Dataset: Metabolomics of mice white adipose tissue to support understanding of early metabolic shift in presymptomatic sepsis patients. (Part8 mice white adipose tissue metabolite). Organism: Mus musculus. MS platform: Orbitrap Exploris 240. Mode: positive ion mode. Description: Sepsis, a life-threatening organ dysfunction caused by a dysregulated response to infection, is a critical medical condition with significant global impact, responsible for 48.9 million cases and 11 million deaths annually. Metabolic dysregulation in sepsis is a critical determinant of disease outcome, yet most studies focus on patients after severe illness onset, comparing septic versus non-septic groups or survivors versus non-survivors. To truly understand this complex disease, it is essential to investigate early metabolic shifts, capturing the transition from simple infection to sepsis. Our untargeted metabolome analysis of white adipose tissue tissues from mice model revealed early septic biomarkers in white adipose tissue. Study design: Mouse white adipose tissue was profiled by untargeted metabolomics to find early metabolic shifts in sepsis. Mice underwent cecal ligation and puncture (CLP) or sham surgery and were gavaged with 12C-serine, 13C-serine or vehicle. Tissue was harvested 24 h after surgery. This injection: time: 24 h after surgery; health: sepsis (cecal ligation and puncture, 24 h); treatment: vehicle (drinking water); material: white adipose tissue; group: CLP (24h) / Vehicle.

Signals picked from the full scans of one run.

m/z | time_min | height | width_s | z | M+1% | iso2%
557.334 | 6.85 | 1.7e6 | 2 | 1 | 37 | -
604.010 | 6.85 | 1.4e6 | 3 | 3 | 113 | -
696.796 | 6.85 | 1.1e6 | 3 | - | - | -
564.351 | 6.85 | 7.9e5 | 2 | - | - | -
696.596 | 6.85 | 7.6e5 | 3 | - | - | -
498.832 | 6.85 | 7.6e5 | 3 | 2 | 43 | -
572.341 | 6.85 | 6.4e5 | 3 | - | - | -
188.128 | 6.85 | 6.4e5 | 3 | - | - | -
696.996 | 6.85 | 6.2e5 | 3 | - | - | -
715.403 | 6.85 | 4.9e5 | 3 | - | - | -
474.282 | 6.85 | 4.5e5 | 3 | - | - | -
696.394 | 6.85 | 4.5e5 | 3 | - | - | -
673.790 | 6.85 | 4.3e5 | 3 | - | - | -
478.236 | 6.85 | 4.0e5 | 3 | - | - | -
697.198 | 6.85 | 3.3e5 | 3 | - | - | -
470.298 | 6.85 | 3.1e5 | 4 | - | - | -
892.082 | 6.85 | 3.1e5 | 3 | - | - | -
153.091 | 6.85 | 2.8e5 | 4 | - | - | -
317.126 | 6.85 | 2.7e5 | 3 | - | - | -
816.956 | 6.85 | 2.2e5 | 5 | - | - | -
757.456 | 6.85 | 2.2e5 | 4 | - | - | -
580.497 | 6.85 | 2.1e5 | 3 | - | - | -
125.096 | 6.85 | 2.1e5 | 5 | - | - | -
387.260 | 6.86 | 1.8e6 | 3 | - | - | -
818.402 | 6.86 | 1.0e6 | 3 | 2 | 75 | -
442.234 | 6.86 | 9.7e5 | 3 | - | - | -
632.002 | 6.86 | 8.9e5 | 5 | 3 | 58 | -
714.389 | 6.86 | 6.7e5 | 3 | 3 | 97 | -
409.242 | 6.86 | 6.2e5 | 3 | - | - | -
855.099 | 6.86 | 5.9e5 | 3 | - | - | -
679.850 | 6.86 | 5.2e5 | 3 | 2 | 68 | -
719.646 | 6.86 | 2.0e5 | 3 | - | - | -
683.729 | 6.87 | 6.9e5 | 3 | 3 | 101 | -
811.746 | 6.87 | 6.3e5 | 3 | 3 | 130 | -
403.255 | 6.87 | 5.1e5 | 7 | - | - | -
425.237 | 6.87 | 5.0e5 | 3 | - | - | -
741.733 | 6.87 | 4.6e5 | 3 | - | - | -
173.117 | 6.87 | 4.0e5 | 3 | - | - | -
430.266 | 6.87 | 3.9e5 | 4 | - | - | -
717.947 | 6.87 | 3.4e5 | 3 | - | - | -
687.700 | 6.87 | 3.1e5 | 3 | - | - | -
688.368 | 6.87 | 2.6e5 | 3 | - | - | -
172.133 | 6.88 | 1.8e6 | 4 | - | - | -
529.371 | 6.88 | 1.0e6 | 3 | - | - | -
155.107 | 6.88 | 9.4e5 | 5 | - | - | -
226.141 | 6.88 | 9.2e5 | 3 | - | - | -
774.409 | 6.88 | 6.5e5 | 3 | - | - | -
372.189 | 6.88 | 5.1e5 | 3 | - | - | -
763.082 | 6.89 | 1.5e6 | 3 | 3 | 107 | -
761.423 | 6.89 | 9.7e5 | 5 | - | - | -
413.276 | 6.89 | 4.5e5 | 3 | - | - | -
267.132 | 6.90 | 1.7e6 | 3 | - | - | -
364.223 | 6.90 | 1.2e6 | 4 | - | - | -
200.128 | 6.90 | 1.2e6 | 3 | - | - | -
359.229 | 6.90 | 1.2e6 | 5 | - | - | -
373.245 | 6.90 | 1.1e6 | 5 | - | - | -
571.319 | 6.90 | 8.0e5 | 3 | - | - | -
697.077 | 6.90 | 7.7e5 | 3 | - | - | -
680.757 | 6.90 | 7.1e5 | 5 | - | - | -
389.182 | 6.91 | 1.6e6 | 3 | - | - | -
680.724 | 6.91 | 1.5e6 | 5 | - | - | -
331.163 | 6.91 | 1.3e6 | 3 | - | - | -
702.812 | 6.91 | 1.3e6 | 3 | - | - | -
456.282 | 6.91 | 1.1e6 | 3 | - | - | -
726.073 | 6.91 | 1.1e6 | 5 | - | - | -
751.076 | 6.91 | 9.3e5 | 3 | - | - | -
640.830 | 6.91 | 9.1e5 | 5 | - | - | -
407.229 | 6.91 | 9.1e5 | 3 | - | - | -
332.218 | 6.91 | 9.0e5 | 3 | - | - | -
557.828 | 6.91 | 7.3e5 | 4 | 2 | 59 | -
702.684 | 6.91 | 7.1e5 | 6 | - | - | -
633.361 | 6.91 | 6.3e5 | 2 | - | - | -
146.118 | 6.92 | 1.5e6 | 3 | - | - | -
525.968 | 6.92 | 1.4e6 | 3 | 3 | 83 | -
536.316 | 6.92 | 1.3e6 | 4 | - | - | -
713.165 | 6.92 | 1.1e6 | 5 | - | - | -
680.663 | 6.92 | 9.5e5 | 4 | - | - | -
788.448 | 6.92 | 9.3e5 | 3 | - | - | -
548.327 | 6.92 | 9.1e5 | 4 | - | - | -
302.207 | 6.92 | 8.7e5 | 3 | - | - | -
548.983 | 6.92 | 8.1e5 | 3 | - | - | -
690.029 | 6.92 | 7.0e5 | 4 | - | - | -
713.025 | 6.92 | 6.7e5 | 7 | - | - | -
680.848 | 6.92 | 6.5e5 | 5 | - | - | -
742.409 | 6.92 | 5.6e5 | 5 | - | - | -
712.963 | 6.92 | 5.5e5 | 4 | - | - | -
837.734 | 6.92 | 5.2e5 | 3 | - | - | -
696.387 | 6.92 | 5.0e5 | 6 | - | - | -
203.086 | 6.92 | 4.4e5 | 13 | - | - | -
350.208 | 6.94 | 1.8e6 | 3 | - | - | -
362.211 | 6.94 | 1.3e6 | 2 | - | - | -
715.435 | 6.94 | 7.0e5 | 5 | - | - | -
733.087 | 6.95 | 1.2e6 | 3 | 3 | 98 | -
588.872 | 6.95 | 1.1e6 | 3 | - | - | -
435.260 | 6.95 | 1.1e6 | 3 | - | - | -
276.181 | 6.95 | 1.0e6 | 2 | - | - | -
766.927 | 6.95 | 6.9e5 | 5 | - | - | -
702.653 | 6.95 | 6.3e5 | 7 | - | - | -
408.250 | 6.95 | 6.2e5 | 3 | - | - | -
667.151 | 6.95 | 5.1e5 | 3 | - | - | -
715.400 | 6.95 | 4.4e5 | 5 | - | - | -
791.445 | 6.96 | 7.6e5 | 3 | - | - | -
834.791 | 6.97 | 1.3e6 | 3 | 3 | 158 | -
391.177 | 6.98 | 1.7e6 | 3 | - | - | -
415.292 | 6.98 | 1.2e6 | 4 | - | - | -
687.406 | 6.98 | 7.3e5 | 3 | - | - | -
374.229 | 6.98 | 3.7e5 | 3 | - | - | -
437.240 | 6.99 | 8.2e5 | 3 | - | - | -
760.017 | 6.99 | 7.2e5 | 3 | - | - | -
346.234 | 6.99 | 5.3e5 | 9 | - | - | -
767.627 | 7.00 | 1.9e6 | 3 | - | - | -
765.017 | 7.00 | 1.8e6 | 3 | - | - | -
831.429 | 7.00 | 1.7e6 | 3 | - | - | -
764.940 | 7.00 | 1.7e6 | 3 | - | - | -
767.395 | 7.00 | 1.6e6 | 3 | - | - | -
764.864 | 7.00 | 1.5e6 | 3 | - | - | -
767.702 | 7.00 | 1.5e6 | 3 | - | - | -
906.740 | 7.00 | 1.4e6 | 3 | - | - | -
767.318 | 7.00 | 1.4e6 | 3 | - | - | -
710.589 | 7.00 | 1.3e6 | 3 | - | - | -
661.683 | 7.00 | 1.2e6 | 3 | - | - | -
710.445 | 7.00 | 1.2e6 | 3 | - | - | -
709.303 | 7.00 | 1.2e6 | 3 | - | - | -
247.111 | 7.00 | 1.2e6 | 3 | - | - | -
901.566 | 7.00 | 1.1e6 | 3 | 1 | 87 | -
767.780 | 7.00 | 1.1e6 | 3 | - | - | -
320.207 | 7.00 | 1.1e6 | 3 | - | - | -
906.828 | 7.00 | 1.0e6 | 3 | - | - | -
904.106 | 7.00 | 9.9e5 | 3 | - | - | -
765.324 | 7.00 | 9.1e5 | 2 | - | - | -
708.591 | 7.00 | 8.7e5 | 4 | - | - | -
769.164 | 7.00 | 8.6e5 | 3 | - | - | -
712.867 | 7.00 | 8.3e5 | 3 | - | - | -
829.016 | 7.00 | 8.3e5 | 3 | 1 | 77 | -
618.888 | 7.00 | 8.1e5 | 3 | - | - | -
760.094 | 7.00 | 8.1e5 | 4 | - | - | -
661.550 | 7.00 | 7.8e5 | 3 | - | - | -
903.927 | 7.00 | 7.7e5 | 3 | - | - | -
713.086 | 7.00 | 7.7e5 | 3 | - | - | -
762.246 | 7.00 | 7.4e5 | 5 | - | - | -
213.160 | 7.00 | 7.4e5 | 7 | - | - | -
825.516 | 7.00 | 7.3e5 | 2 | - | - | -
906.921 | 7.00 | 7.1e5 | 3 | - | - | -
825.599 | 7.00 | 6.9e5 | 3 | - | - | -
907.103 | 7.00 | 6.8e5 | 3 | - | - | -
903.746 | 7.00 | 6.5e5 | 3 | - | - | -
766.708 | 7.00 | 6.3e5 | 3 | - | - | -
421.243 | 7.00 | 6.1e5 | 3 | - | - | -
830.349 | 7.00 | 5.5e5 | 3 | - | - | -
758.859 | 7.00 | 5.4e5 | 4 | - | - | -
825.434 | 7.00 | 5.2e5 | 3 | - | - | -
831.843 | 7.00 | 5.2e5 | 3 | - | - | -
766.242 | 7.00 | 5.2e5 | 3 | - | - | -
714.295 | 7.00 | 4.6e5 | 5 | - | - | -
904.199 | 7.00 | 4.1e5 | 3 | - | - | -
831.179 | 7.01 | 1.8e6 | 3 | - | - | -
827.433 | 7.01 | 1.6e6 | 3 | 1 | 48 | -
763.863 | 7.01 | 1.5e6 | 3 | - | - | -
376.225 | 7.01 | 1.5e6 | 6 | 1 | 24 | -
831.511 | 7.01 | 1.3e6 | 3 | - | - | -
710.515 | 7.01 | 1.2e6 | 3 | - | - | -
514.372 | 7.01 | 1.1e6 | 2 | - | - | -
831.263 | 7.01 | 1.1e6 | 3 | 3 | 99 | -
769.090 | 7.01 | 1.0e6 | 3 | - | - | -
712.725 | 7.01 | 1.0e6 | 3 | - | - | -
828.519 | 7.01 | 9.7e5 | 3 | 3 | 231 | -
710.658 | 7.01 | 9.2e5 | 3 | - | - | -
769.241 | 7.01 | 8.8e5 | 5 | - | - | -
903.837 | 7.01 | 7.9e5 | 3 | - | - | -
399.261 | 7.01 | 7.0e5 | 3 | - | - | -
831.095 | 7.01 | 6.7e5 | 3 | 2 | 163 | -
769.316 | 7.01 | 6.6e5 | 4 | - | - | -
762.014 | 7.01 | 6.5e5 | 3 | - | - | -
766.401 | 7.01 | 6.4e5 | 3 | - | - | -
423.275 | 7.01 | 6.4e5 | 3 | - | - | -
710.370 | 7.01 | 6.2e5 | 3 | - | - | -
828.019 | 7.01 | 6.0e5 | 5 | 3 | 86 | -
766.862 | 7.01 | 5.8e5 | 3 | - | - | -
645.032 | 7.01 | 4.2e5 | 3 | - | - | -
390.740 | 7.02 | 1.3e6 | 2 | - | - | -
650.867 | 7.02 | 1.1e6 | 3 | 2 | 86 | -
113.060 | 7.02 | 9.6e5 | 3 | - | - | -
830.264 | 7.02 | 5.9e5 | 3 | 2 | 56 | -
830.428 | 7.02 | 4.6e5 | 5 | - | - | -
146.118 | 7.02 | 4.0e5 | 9 | - | - | -
736.864 | 7.02 | 3.8e5 | 3 | 2 | 70 | -
316.223 | 7.04 | 7.4e5 | 3 | - | - | -
768.088 | 7.04 | 5.4e5 | 5 | - | - | -
828.104 | 7.04 | 4.7e5 | 4 | - | - | -
778.433 | 7.04 | 3.8e5 | 2 | - | - | -
747.421 | 7.04 | 3.8e5 | 3 | - | - | -
516.284 | 7.04 | 3.2e5 | 3 | - | - | -
163.977 | 7.04 | 2.4e5 | 22 | - | - | -
529.330 | 7.05 | 1.6e6 | 3 | 2 | 50 | -
725.078 | 7.05 | 1.1e6 | 3 | 3 | 117 | -
445.288 | 7.05 | 8.3e5 | 2 | - | - | -
588.333 | 7.05 | 5.7e5 | 3 | - | - | -
630.100 | 7.05 | 4.9e5 | 3 | - | - | -
629.850 | 7.05 | 3.6e5 | 3 | 2 | 77 | -
398.208 | 7.05 | 3.3e5 | 5 | - | - | -
